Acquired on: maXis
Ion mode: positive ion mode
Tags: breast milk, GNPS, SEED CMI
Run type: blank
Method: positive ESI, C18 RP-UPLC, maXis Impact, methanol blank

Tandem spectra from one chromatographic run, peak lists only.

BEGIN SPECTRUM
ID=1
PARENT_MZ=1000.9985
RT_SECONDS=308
226.1179 <100%>
183.1480 <49%>
211.1424 <44%>
436.2569 <29%>
169.1328 <29%>
340.1663 <24%>
453.2464 <23%>
227.1216 <23%>
199.1057 <20%>
217.1344 <20%>
198.1228 <20%>
367.2306 <18%>
257.1235 <18%>
245.1296 <17%>
716.3572 <17%>
120.0821 <15%>
578.3004 <15%>
699.3439 <15%>
946.5422 <15%>
310.2103 <14%>
324.2256 <14%>
212.1456 <14%>
500.2775 <14%>
566.3237 <14%>
136.0757 <14%>
209.0926 <14%>
226.1551 <14%>
550.3320 <13%>
323.1730 <13%>
261.1222 <13%>
452.2878 <13%>
410.2370 <13%>
473.2339 <13%>
683.3670 <13%>
309.1537 <12%>
115.0840 <12%>
END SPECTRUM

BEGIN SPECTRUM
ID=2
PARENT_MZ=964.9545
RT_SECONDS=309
226.1183 <100%>
211.1418 <60%>
183.1471 <57%>
198.1244 <46%>
340.1599 <31%>
436.2534 <29%>
410.2349 <28%>
578.2930 <26%>
268.1642 <26%>
453.2431 <25%>
245.1304 <25%>
473.2387 <24%>
101.0739 <24%>
227.1049 <23%>
115.0881 <22%>
511.2872 <21%>
233.1291 <21%>
318.1478 <20%>
136.0757 <20%>
624.3699 <19%>
282.1800 <19%>
197.1289 <19%>
226.1543 <18%>
354.1785 <17%>
716.3465 <17%>
392.2182 <17%>
325.1888 <17%>
169.0992 <16%>
448.2325 <16%>
217.1348 <16%>
698.3436 <15%>
889.5573 <14%>
110.0748 <14%>
261.1316 <13%>
308.1956 <13%>
425.2518 <13%>
END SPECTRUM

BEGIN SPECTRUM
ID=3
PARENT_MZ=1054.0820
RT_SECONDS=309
226.1190 <100%>
211.1432 <50%>
183.1485 <45%>
340.1632 <35%>
436.2512 <29%>
245.1273 <28%>
169.0966 <26%>
410.2375 <25%>
197.1282 <25%>
624.3673 <24%>
453.2489 <22%>
169.1320 <21%>
339.1965 <21%>
198.1241 <20%>
323.1692 <20%>
226.1541 <19%>
354.1735 <18%>
298.1765 <17%>
120.0799 <16%>
227.1227 <16%>
425.2481 <15%>
268.1685 <14%>
282.1780 <14%>
550.3151 <14%>
199.1307 <14%>
683.3758 <14%>
572.8342 <14%>
230.1110 <14%>
512.2928 <13%>
440.2465 <13%>
511.2844 <13%>
203.1225 <12%>
578.3043 <12%>
231.1177 <12%>
712.4030 <12%>
115.0866 <12%>
END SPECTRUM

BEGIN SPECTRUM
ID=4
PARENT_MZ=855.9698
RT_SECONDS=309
226.1204 <100%>
211.1454 <65%>
183.1511 <47%>
598.3160 <27%>
354.1731 <25%>
136.0783 <25%>
169.1384 <24%>
507.2200 <23%>
217.1361 <23%>
323.1732 <22%>
245.1269 <21%>
624.3798 <21%>
226.1560 <20%>
453.2463 <19%>
473.2456 <17%>
340.1857 <17%>
318.1362 <17%>
227.1193 <16%>
487.2704 <16%>
340.2046 <16%>
101.0717 <16%>
212.1442 <15%>
327.1725 <15%>
309.1517 <15%>
379.1930 <15%>
448.2347 <15%>
339.1827 <14%>
408.2531 <14%>
470.2602 <13%>
647.3401 <13%>
699.3470 <13%>
552.3164 <13%>
197.1269 <13%>
261.1313 <13%>
361.1684 <12%>
406.7137 <12%>
END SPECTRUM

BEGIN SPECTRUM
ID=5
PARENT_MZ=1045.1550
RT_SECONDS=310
226.1197 <100%>
183.1484 <57%>
211.1432 <41%>
410.2393 <26%>
324.2334 <23%>
578.3168 <23%>
624.3721 <19%>
340.1591 <19%>
217.1334 <18%>
629.3167 <18%>
181.0980 <17%>
598.3003 <16%>
339.2045 <15%>
716.3415 <14%>
550.2973 <13%>
327.1695 <13%>
567.3237 <13%>
440.2513 <13%>
419.2273 <12%>
340.1927 <12%>
120.0797 <12%>
198.1281 <12%>
210.1219 <12%>
233.1315 <12%>
566.3222 <12%>
295.1831 <11%>
325.1923 <11%>
367.2335 <11%>
354.1786 <11%>
425.2608 <11%>
473.2474 <11%>
691.3473 <11%>
339.2350 <11%>
245.1293 <11%>
784.9596 <11%>
453.2448 <10%>
END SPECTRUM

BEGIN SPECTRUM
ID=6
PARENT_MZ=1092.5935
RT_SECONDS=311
226.1188 <100%>
183.1493 <64%>
211.1446 <43%>
436.2556 <32%>
465.2212 <23%>
566.3330 <21%>
318.1379 <21%>
115.0894 <21%>
217.1323 <21%>
453.2545 <20%>
829.4366 <20%>
198.1241 <20%>
136.0743 <19%>
324.2282 <18%>
511.2823 <18%>
470.2375 <17%>
325.2279 <17%>
282.1851 <17%>
327.1567 <16%>
515.7655 <15%>
624.3641 <15%>
578.3015 <14%>
410.2361 <14%>
129.1021 <14%>
606.3489 <14%>
260.1091 <14%>
110.0722 <14%>
233.1326 <14%>
245.1229 <14%>
185.1671 <13%>
294.1745 <13%>
146.0913 <13%>
323.1722 <13%>
339.2030 <12%>
126.0556 <12%>
801.4514 <12%>
END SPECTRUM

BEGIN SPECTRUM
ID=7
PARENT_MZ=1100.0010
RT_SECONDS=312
226.1182 <100%>
183.1503 <70%>
211.1438 <60%>
323.1727 <46%>
453.2458 <34%>
245.1272 <31%>
889.5401 <27%>
268.1691 <25%>
340.1609 <23%>
184.1530 <21%>
436.2479 <21%>
523.3264 <19%>
198.1207 <19%>
260.1071 <18%>
946.5305 <18%>
464.2167 <18%>
388.1617 <17%>
465.2131 <17%>
410.2422 <17%>
677.3942 <17%>
340.1874 <16%>
578.3287 <16%>
598.2961 <16%>
327.1619 <15%>
282.1740 <15%>
438.2328 <14%>
571.3012 <14%>
294.1786 <14%>
200.1403 <14%>
511.2833 <14%>
552.3188 <14%>
624.3689 <14%>
204.0863 <14%>
367.2296 <14%>
228.1671 <13%>
339.1979 <13%>
END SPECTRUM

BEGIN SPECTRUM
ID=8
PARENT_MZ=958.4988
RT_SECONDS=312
226.1183 <100%>
183.1523 <45%>
211.1444 <36%>
198.1222 <27%>
227.1201 <26%>
354.1765 <25%>
217.1369 <24%>
480.3132 <23%>
245.1325 <22%>
578.2871 <19%>
552.3085 <19%>
410.2483 <18%>
282.1842 <18%>
367.2377 <18%>
598.2980 <17%>
862.4863 <17%>
268.1660 <17%>
776.4567 <16%>
169.1328 <16%>
426.2312 <15%>
233.1276 <15%>
905.4872 <14%>
436.2417 <14%>
566.3183 <14%>
323.1682 <14%>
199.1036 <14%>
473.2285 <13%>
110.0740 <13%>
437.2452 <13%>
340.1755 <13%>
465.2123 <13%>
115.0901 <12%>
387.2040 <12%>
201.1250 <12%>
570.2875 <12%>
397.2273 <12%>
END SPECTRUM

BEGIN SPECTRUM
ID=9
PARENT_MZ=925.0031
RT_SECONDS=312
226.1186 <100%>
183.1493 <49%>
211.1438 <23%>
354.1753 <21%>
245.1275 <20%>
436.2568 <19%>
197.1266 <18%>
922.0115 <17%>
323.1747 <16%>
198.1250 <16%>
410.2321 <14%>
453.2512 <13%>
261.1241 <12%>
227.1235 <12%>
367.2352 <12%>
199.1071 <12%>
716.3463 <12%>
227.0993 <11%>
500.2756 <11%>
136.0735 <10%>
205.1130 <10%>
268.1640 <10%>
788.4172 <10%>
185.0900 <10%>
110.0705 <10%>
340.1559 <9%>
437.2646 <9%>
684.4000 <9%>
86.0984 <9%>
339.2020 <9%>
578.2975 <8%>
387.1995 <8%>
208.1074 <8%>
310.1570 <8%>
325.1838 <8%>
187.1454 <8%>
END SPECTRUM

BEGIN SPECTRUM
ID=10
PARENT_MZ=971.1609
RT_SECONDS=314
226.1181 <100%>
183.1487 <66%>
211.1430 <45%>
198.1210 <34%>
436.2542 <30%>
226.1587 <28%>
624.3714 <27%>
340.1677 <27%>
356.2032 <26%>
227.1057 <22%>
889.5357 <22%>
396.2218 <21%>
257.1218 <20%>
268.1652 <20%>
120.0786 <20%>
697.3887 <20%>
473.2394 <19%>
437.2154 <19%>
197.1274 <19%>
227.1245 <19%>
323.1731 <19%>
354.1748 <18%>
470.2382 <18%>
578.2971 <17%>
374.1713 <17%>
245.1292 <16%>
511.2945 <15%>
862.4776 <15%>
410.2374 <15%>
440.2496 <15%>
169.1312 <15%>
580.2828 <15%>
566.3325 <14%>
101.0733 <14%>
327.1614 <14%>
349.1854 <14%>
END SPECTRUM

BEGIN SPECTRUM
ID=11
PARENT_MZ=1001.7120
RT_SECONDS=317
226.1196 <100%>
183.1481 <51%>
211.1441 <51%>
197.1252 <38%>
268.1596 <24%>
198.1239 <23%>
354.1811 <23%>
136.0745 <23%>
340.1693 <22%>
226.1493 <21%>
323.1674 <21%>
260.1063 <19%>
318.1483 <18%>
212.1494 <18%>
233.1442 <18%>
261.1216 <17%>
367.2297 <17%>
729.4211 <16%>
572.3326 <16%>
788.4139 <15%>
776.4643 <15%>
410.2454 <15%>
311.2080 <15%>
629.3214 <15%>
115.0876 <14%>
217.1339 <14%>
570.3015 <14%>
716.3504 <13%>
84.0443 <13%>
129.1004 <13%>
473.2389 <13%>
169.1346 <13%>
344.1936 <13%>
365.2121 <13%>
408.2584 <13%>
459.2413 <13%>
END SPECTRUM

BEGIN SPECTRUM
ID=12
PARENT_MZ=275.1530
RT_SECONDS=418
275.1545 <100%>
257.1444 <25%>
239.1297 <25%>
273.1680 <9%>
190.9583 <8%>
258.1453 <8%>
240.1301 <8%>
231.1194 <6%>
257.2679 <6%>
97.0624 <6%>
165.0414 <6%>
149.0293 <5%>
241.1668 <5%>
253.0785 <5%>
151.0294 <4%>
193.0776 <4%>
END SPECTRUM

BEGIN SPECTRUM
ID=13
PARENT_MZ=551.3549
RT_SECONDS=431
551.3535 <100%>
216.9862 <11%>
396.9335 <8%>
356.9241 <8%>
326.9125 <8%>
427.8151 <8%>
317.1010 <7%>
294.0224 <7%>
246.1151 <7%>
391.0636 <7%>
178.8941 <6%>
216.0004 <6%>
230.8504 <6%>
355.2208 <6%>
426.8968 <6%>
428.3217 <6%>
302.0497 <6%>
414.0248 <6%>
241.8329 <6%>
254.8648 <6%>
375.2200 <6%>
386.8640 <6%>
435.7133 <6%>
304.3387 <6%>
END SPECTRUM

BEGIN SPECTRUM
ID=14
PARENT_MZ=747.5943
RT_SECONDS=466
184.0722 <100%>
605.5505 <21%>
635.4663 <15%>
185.0765 <11%>
603.5417 <6%>
604.5442 <6%>
361.2663 <6%>
95.0877 <5%>
339.2187 <5%>
606.5673 <4%>
746.0137 <4%>
153.1632 <4%>
498.6517 <4%>
333.8625 <3%>
196.0028 <3%>
515.9705 <3%>
545.1877 <3%>
337.2669 <3%>
571.3474 <3%>
END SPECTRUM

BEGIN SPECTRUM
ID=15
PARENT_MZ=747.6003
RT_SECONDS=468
184.0723 <100%>
605.5485 <19%>
185.0739 <17%>
604.5396 <13%>
603.5352 <11%>
265.2510 <10%>
635.4524 <6%>
135.9680 <6%>
267.2670 <5%>
111.1172 <5%>
340.1877 <5%>
575.2453 <5%>
607.5766 <5%>
390.2649 <4%>
362.9451 <4%>
606.5779 <4%>
610.7577 <4%>
419.1452 <4%>
569.0473 <4%>
262.9363 <4%>
362.7661 <4%>
635.5068 <4%>
453.0263 <4%>
347.0229 <4%>
578.8560 <4%>
585.5142 <4%>
647.4091 <4%>
447.0805 <4%>
664.6566 <4%>
186.0737 <3%>
278.2838 <3%>
END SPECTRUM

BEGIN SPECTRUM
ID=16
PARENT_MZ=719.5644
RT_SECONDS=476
184.0733 <100%>
577.5190 <35%>
578.5229 <13%>
579.5327 <4%>
125.0016 <4%>
185.0726 <4%>
239.2390 <3%>
86.0962 <3%>
265.2526 <3%>
135.1191 <3%>
93.0705 <3%>
184.1416 <2%>
672.9628 <2%>
277.0137 <2%>
326.8372 <2%>
308.2907 <2%>
174.9332 <2%>
582.8961 <2%>
405.0640 <2%>
434.1938 <2%>
580.5259 <2%>
303.2022 <2%>
159.0189 <2%>
264.2721 <2%>
314.2645 <2%>
123.1176 <2%>
336.1744 <2%>
593.5551 <2%>
306.9503 <2%>
343.0097 <2%>
339.2827 <2%>
610.4530 <2%>
150.1353 <2%>
316.2190 <2%>
119.0585 <2%>
126.1435 <2%>
END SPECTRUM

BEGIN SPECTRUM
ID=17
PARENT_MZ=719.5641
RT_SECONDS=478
184.0740 <100%>
577.5190 <48%>
578.5158 <14%>
578.5501 <11%>
185.0752 <10%>
104.1029 <5%>
719.5646 <4%>
580.5339 <3%>
454.2973 <3%>
437.8871 <3%>
266.2526 <3%>
115.9627 <3%>
178.1322 <3%>
204.0870 <3%>
604.5343 <3%>
171.1123 <3%>
124.9997 <3%>
672.3500 <3%>
419.2637 <3%>
165.0918 <2%>
506.3614 <2%>
441.1971 <2%>
196.9968 <2%>
442.1170 <2%>
579.5239 <2%>
201.1712 <2%>
149.1299 <2%>
128.1082 <2%>
139.1442 <2%>
466.1602 <2%>
END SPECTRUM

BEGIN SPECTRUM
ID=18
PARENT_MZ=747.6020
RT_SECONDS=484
184.0741 <100%>
605.5485 <21%>
604.5363 <20%>
603.5358 <20%>
606.5399 <6%>
185.0804 <5%>
607.5526 <5%>
308.2986 <4%>
309.3091 <4%>
339.2957 <4%>
109.1031 <4%>
265.2531 <4%>
639.6199 <4%>
417.2502 <4%>
267.2605 <4%>
219.0232 <3%>
125.1348 <3%>
266.2543 <3%>
613.3314 <3%>
727.6035 <3%>
438.2869 <3%>
120.9615 <3%>
408.0245 <3%>
491.3604 <3%>
107.0868 <3%>
131.0732 <3%>
585.0357 <3%>
709.4962 <3%>
135.9687 <3%>
255.1419 <3%>
456.1931 <3%>
551.0878 <2%>
END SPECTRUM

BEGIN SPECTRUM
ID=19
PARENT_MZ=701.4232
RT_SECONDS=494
184.0738 <100%>
264.2675 <52%>
337.2747 <31%>
138.0564 <27%>
548.5413 <18%>
204.0872 <13%>
135.1204 <11%>
282.2822 <10%>
265.2717 <10%>
186.0765 <9%>
335.2547 <8%>
236.2368 <7%>
366.1352 <7%>
504.1938 <7%>
365.2569 <6%>
531.5213 <6%>
667.0656 <6%>
500.9391 <6%>
641.4128 <6%>
144.0625 <6%>
165.0352 <5%>
278.8700 <5%>
512.9067 <5%>
532.5505 <5%>
202.9055 <5%>
317.2606 <5%>
512.2060 <5%>
133.1003 <5%>
363.2545 <5%>
127.0385 <5%>
338.2956 <5%>
314.2663 <5%>
END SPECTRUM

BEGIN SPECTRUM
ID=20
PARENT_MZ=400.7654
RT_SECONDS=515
184.0742 <100%>
272.9905 <12%>
210.0391 <11%>
273.0196 <10%>
294.1643 <9%>
198.0464 <8%>
248.0568 <7%>
190.0129 <7%>
236.0583 <7%>
176.0218 <7%>
262.1057 <7%>
162.0081 <6%>
240.1004 <6%>
219.0691 <6%>
284.7854 <6%>
156.9955 <6%>
330.9892 <6%>
268.1002 <6%>
114.9692 <6%>
200.0379 <6%>
279.9682 <6%>
182.0301 <6%>
274.0326 <5%>
196.9567 <5%>
185.9752 <5%>
264.2727 <5%>
228.9739 <5%>
319.2151 <5%>
250.9912 <5%>
254.9842 <5%>
184.0383 <5%>
185.0428 <5%>
223.0281 <5%>
174.9266 <5%>
236.9833 <5%>
237.0204 <5%>
END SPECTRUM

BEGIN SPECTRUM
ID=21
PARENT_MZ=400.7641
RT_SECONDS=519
184.0749 <100%>
264.2742 <14%>
255.0082 <12%>
204.0563 <11%>
274.0012 <11%>
140.9812 <9%>
170.0156 <8%>
268.1263 <8%>
231.9267 <7%>
198.0034 <7%>
140.0102 <7%>
183.0320 <7%>
274.9876 <7%>
203.0161 <7%>
234.0793 <7%>
234.0487 <6%>
209.0827 <6%>
223.0502 <6%>
240.0677 <6%>
102.0933 <6%>
174.0041 <6%>
177.0111 <6%>
214.9386 <6%>
216.9793 <6%>
86.1154 <5%>
124.9983 <5%>
272.9888 <5%>
289.0129 <5%>
205.0522 <5%>
195.0771 <5%>
257.9973 <5%>
337.2090 <5%>
207.0814 <5%>
194.0506 <5%>
180.0403 <5%>
256.0029 <5%>
END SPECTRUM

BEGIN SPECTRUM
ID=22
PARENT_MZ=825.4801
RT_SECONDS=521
305.9797 <100%>
184.0724 <42%>
825.4824 <20%>
306.9831 <16%>
146.9840 <10%>
707.5469 <7%>
307.9901 <6%>
303.9919 <5%>
823.4963 <5%>
306.0451 <4%>
104.1084 <4%>
540.4717 <3%>
603.5234 <3%>
649.4830 <3%>
250.0765 <3%>
186.0736 <3%>
206.0565 <3%>
283.9950 <3%>
150.0128 <3%>
293.9832 <3%>
204.0878 <3%>
656.6497 <3%>
546.4670 <3%>
502.4998 <3%>
781.5410 <3%>
479.3308 <3%>
267.9891 <3%>
623.4307 <3%>
207.0730 <3%>
124.9998 <3%>
246.9106 <3%>
806.6838 <3%>
502.3536 <3%>
432.1773 <3%>
519.4638 <3%>
545.7103 <3%>
END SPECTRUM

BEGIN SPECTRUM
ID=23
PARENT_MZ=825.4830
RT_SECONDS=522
305.9796 <100%>
825.4879 <28%>
306.9798 <25%>
184.0734 <22%>
307.9859 <7%>
206.0559 <7%>
289.9821 <6%>
648.4881 <4%>
303.9895 <4%>
723.5356 <4%>
664.4664 <4%>
264.9153 <4%>
649.4817 <3%>
104.1101 <3%>
766.6111 <3%>
164.9543 <3%>
241.1380 <3%>
251.1936 <3%>
769.4589 <2%>
308.2440 <2%>
547.2740 <2%>
707.5492 <2%>
628.1003 <2%>
641.4424 <2%>
550.7061 <2%>
766.0455 <2%>
502.4925 <2%>
146.9810 <2%>
263.9987 <2%>
485.3068 <2%>
630.5727 <2%>
796.5565 <2%>
302.0867 <2%>
365.1445 <2%>
476.0027 <2%>
492.1573 <2%>
END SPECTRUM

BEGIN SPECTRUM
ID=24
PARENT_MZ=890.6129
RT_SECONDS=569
603.5368 <100%>
234.0521 <50%>
604.5341 <41%>
887.5182 <11%>
109.1061 <10%>
836.5967 <9%>
309.8337 <9%>
305.9861 <9%>
227.8012 <8%>
95.0891 <8%>
219.1215 <7%>
692.9844 <7%>
264.2604 <7%>
620.7244 <7%>
133.0850 <7%>
215.1416 <7%>
283.0018 <6%>
412.9317 <6%>
542.1854 <6%>
434.3377 <6%>
849.9331 <6%>
203.1725 <6%>
340.3136 <6%>
569.1660 <6%>
628.5258 <6%>
629.5623 <6%>
850.2891 <6%>
321.2867 <5%>
486.9772 <5%>
506.1072 <5%>
438.2785 <5%>
679.3192 <5%>
563.3771 <5%>
641.9534 <5%>
401.2625 <5%>
833.5772 <5%>
END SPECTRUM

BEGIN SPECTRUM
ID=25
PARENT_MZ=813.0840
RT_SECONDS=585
184.0742 <100%>
233.1755 <16%>
563.3689 <12%>
185.0755 <12%>
621.4113 <12%>
389.2549 <11%>
175.1371 <11%>
371.2484 <8%>
117.0913 <8%>
737.5040 <7%>
447.2891 <7%>
796.5517 <6%>
679.4567 <5%>
119.0988 <5%>
91.0551 <5%>
197.7837 <5%>
129.0558 <4%>
503.3177 <4%>
505.3427 <4%>
629.5607 <4%>
185.1031 <4%>
367.2750 <4%>
599.0765 <4%>
564.3794 <4%>
651.5254 <4%>
89.0618 <4%>
738.5001 <4%>
314.2014 <4%>
144.0787 <3%>
109.0961 <3%>
148.1219 <3%>
273.1974 <3%>
772.4887 <3%>
255.1570 <3%>
368.2673 <3%>
680.4736 <3%>
END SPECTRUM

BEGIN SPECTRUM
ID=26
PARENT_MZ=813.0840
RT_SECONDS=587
184.0726 <100%>
505.3315 <16%>
621.4206 <13%>
447.2962 <13%>
175.1296 <13%>
389.2460 <12%>
679.4577 <12%>
448.2969 <10%>
737.4969 <10%>
233.1760 <9%>
506.3323 <9%>
117.0911 <9%>
186.1253 <9%>
563.3718 <9%>
813.0961 <8%>
102.0675 <7%>
199.1260 <6%>
371.2350 <5%>
190.1228 <5%>
108.0889 <5%>
390.2643 <5%>
115.0783 <5%>
157.1270 <5%>
124.9970 <5%>
680.4637 <5%>
197.1221 <5%>
795.5256 <5%>
244.1633 <4%>
503.3119 <4%>
629.5655 <4%>
215.1420 <4%>
228.1456 <4%>
438.7821 <4%>
564.3847 <4%>
351.2260 <4%>
443.3461 <4%>
END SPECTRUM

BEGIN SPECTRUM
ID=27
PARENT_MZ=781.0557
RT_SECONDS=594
184.0736 <100%>
175.1312 <20%>
185.0782 <15%>
233.1735 <12%>
765.4970 <11%>
417.2596 <11%>
475.2936 <10%>
157.1233 <9%>
533.3263 <8%>
649.4112 <8%>
124.0792 <8%>
707.4479 <8%>
133.0873 <8%>
644.4550 <7%>
387.2893 <7%>
359.2050 <7%>
117.0920 <6%>
389.2541 <6%>
357.0916 <5%>
319.2142 <5%>
115.0821 <5%>
708.4654 <5%>
505.3493 <5%>
569.3998 <4%>
592.3689 <4%>
504.4328 <4%>
158.1255 <4%>
177.1079 <4%>
204.1313 <4%>
185.1022 <4%>
209.1322 <4%>
663.4598 <4%>
650.4146 <4%>
99.0778 <4%>
163.0952 <4%>
554.8569 <4%>
END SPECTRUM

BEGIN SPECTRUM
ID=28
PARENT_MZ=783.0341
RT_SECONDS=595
184.0733 <100%>
591.3754 <7%>
649.4188 <7%>
185.0747 <7%>
417.2506 <6%>
233.1740 <6%>
175.1350 <5%>
592.3735 <5%>
766.5167 <5%>
475.2921 <5%>
533.3317 <4%>
203.1218 <4%>
680.4620 <4%>
157.1208 <4%>
142.0870 <4%>
261.1960 <3%>
117.0915 <3%>
748.8860 <3%>
621.4255 <3%>
102.0676 <3%>
505.3356 <3%>
124.0757 <3%>
310.2115 <3%>
109.0786 <3%>
476.2926 <3%>
179.1305 <3%>
291.2125 <3%>
168.1042 <3%>
566.8329 <3%>
708.4560 <3%>
760.7750 <3%>
99.0835 <3%>
319.2251 <3%>
187.0905 <3%>
177.1105 <3%>
466.3055 <3%>
END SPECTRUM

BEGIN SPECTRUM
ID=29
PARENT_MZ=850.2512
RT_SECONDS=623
355.0700 <100%>
299.0612 <39%>
371.1026 <37%>
429.0882 <32%>
359.0302 <24%>
373.0920 <21%>
357.0711 <19%>
223.0649 <17%>
300.0637 <15%>
281.0481 <14%>
225.0448 <12%>
356.0783 <12%>
285.0070 <11%>
286.0063 <11%>
239.0967 <11%>
415.0414 <10%>
417.0391 <10%>
360.0284 <10%>
361.0328 <10%>
431.0866 <9%>
224.0642 <9%>
445.1192 <8%>
149.0453 <8%>
372.1031 <8%>
448.1120 <7%>
418.9948 <7%>
267.9996 <7%>
304.0286 <7%>
489.0397 <7%>
430.0949 <6%>
303.0168 <6%>
808.0002 <6%>
447.1041 <5%>
287.0000 <5%>
543.4445 <5%>
355.1220 <5%>
END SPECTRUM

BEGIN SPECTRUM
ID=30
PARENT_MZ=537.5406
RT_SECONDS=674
282.2797 <100%>
299.3089 <19%>
283.2852 <18%>
281.2955 <16%>
410.7818 <5%>
254.2463 <4%>
300.3176 <4%>
163.0292 <3%>
175.0213 <3%>
201.0172 <3%>
229.0364 <3%>
309.3198 <3%>
END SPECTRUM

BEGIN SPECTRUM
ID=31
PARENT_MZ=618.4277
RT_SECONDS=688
540.0084 <100%>
558.0210 <72%>
247.2004 <49%>
135.9697 <45%>
252.2742 <39%>
477.9832 <39%>
264.2735 <36%>
351.9569 <35%>
393.9703 <32%>
515.3007 <31%>
273.2241 <30%>
END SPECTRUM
